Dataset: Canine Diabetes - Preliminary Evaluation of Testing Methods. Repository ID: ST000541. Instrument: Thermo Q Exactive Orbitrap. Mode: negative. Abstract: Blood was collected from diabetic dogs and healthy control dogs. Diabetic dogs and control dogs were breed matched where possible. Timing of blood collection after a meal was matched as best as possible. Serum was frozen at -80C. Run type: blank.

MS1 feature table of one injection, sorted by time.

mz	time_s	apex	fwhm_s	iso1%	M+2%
139.0149	389	1.2e5	69	-	-
199.0361	389	2.5e4	23	-	-
89.0751	390	6.1e4	1	-	-
124.0041	390	2.8e4	43	-	-
272.0524	391	2.5e4	27	-	-
146.0459	391	3.4e4	47	-	-
175.0359	391	2.5e4	28	-	-
115.0149	391	7.3e4	118	-	-
138.0309	392	1.4e5	85	-	-
89.0752	392	5.6e4	2	-	-
88.8988	392	5.2e4	1	-	-
88.9009	392	3.0e4	4	-	-
124.0152	393	2.8e4	46	-	-
308.9155	393	3.8e4	62	-	-
90.9810	393	2.6e4	2	-	-
102.0195	394	1.3e5	79	-	-
226.0469	394	3.8e4	56	-	-
155.9915	396	7.6e4	101	-	-
88.8995	396	5.3e4	2	-	-
96.0088	396	1.0e5	13	-	-
186.0519	397	3.0e4	42	-	-
254.0418	397	2.5e4	19	-	-
166.0258	397	2.6e4	52	-	-
89.0768	397	2.5e4	2	-	-
196.0363	398	2.9e4	44	-	-
214.0470	398	2.6e4	35	-	-
129.0306	400	1.0e5	80	-	-
88.9663	400	8.2e4	3	-	-
153.0306	400	9.5e4	73	-	-
182.0570	401	5.7e4	69	-	-
126.0197	401	8.6e4	71	-	-
217.9618	401	3.4e4	105	-	-
128.0354	401	5.9e4	92	-	-
100.0401	401	4.2e4	53	-	-
261.9516	401	3.6e4	75	-	-
74.0242	401	2.9e4	77	-	-
157.0254	402	1.5e5	66	-	-
105.0191	402	3.3e4	55	-	-
99.0197	403	1.6e5	75	-	-
89.0239	403	1.5e5	25	-	-
127.0150	403	1.3e5	394	-	-
112.0151	403	3.8e4	101	-	-
230.8988	403	2.5e4	60	-	-
143.0462	403	7.5e4	75	-	-
90.9802	405	3.0e4	10	-	-
88.9656	405	7.4e4	4	-	-
129.0195	405	3.3e4	38	-	-
131.0463	406	2.5e4	72	-	-
89.0101	406	8.0e4	10	-	-
127.9988	406	2.8e4	10	-	-
147.0411	407	2.4e4	36	-	-
96.0088	407	1.1e5	11	-	-
150.0309	407	5.1e4	77	-	-
124.0278	407	4.5e4	82	-	-
183.0410	407	4.2e4	57	-	-
123.0201	407	1.3e5	83	9	-
135.0201	407	4.6e4	82	-	-
159.0411	407	4.6e4	61	-	-
210.0521	407	4.0e4	43	-	-
167.0462	407	3.1e4	49	-	-
253.0577	407	3.0e4	47	-	-
117.0557	407	2.9e4	64	-	-
88.8991	408	3.5e4	1	-	-
198.0519	410	4.8e4	54	-	-
113.0243	410	3.7e4	114	-	-
89.0752	411	4.3e4	6	-	-
88.8989	411	3.3e4	4	-	-
88.9655	411	7.2e4	3	-	-
88.9013	411	3.8e4	4	-	-
283.0683	411	2.5e4	32	-	-
168.0415	412	6.5e4	67	-	-
180.0415	412	8.0e4	78	-	-
84.0280	412	4.0e4	93	-	-
91.0296	412	3.5e4	25	-	-
173.0567	412	2.9e4	63	-	-
90.9802	413	3.0e4	11	-	-
170.8333	413	3.4e4	65	-	-
115.0400	413	3.4e4	439	-	-
184.0363	413	3.4e4	52	-	-
91.0295	416	2.9e4	4	-	-
91.0291	418	3.0e4	3	-	-
185.0567	418	2.8e4	47	-	-
108.0202	419	1.1e5	95	-	-
170.0571	419	3.6e4	67	-	-
127.0513	419	1.0e5	91	-	-
96.0088	419	9.6e4	31	-	-
97.0404	419	8.5e4	90	-	-
95.0247	419	8.5e4	85	-	-
155.0463	421	7.8e4	79	-	-
194.0570	421	4.3e4	63	-	-
88.8992	421	2.9e4	4	-	-
265.0576	421	2.4e4	46	-	-
107.0250	421	1.5e5	85	8	-
110.0247	421	8.5e4	93	-	-
176.0464	421	2.7e4	66	-	-
237.0629	421	2.7e4	54	-	-
89.0749	421	4.0e4	2	-	-
129.0557	421	2.9e4	41	-	-
89.0239	422	1.5e5	7	-	-
88.9009	422	2.9e4	1	-	-
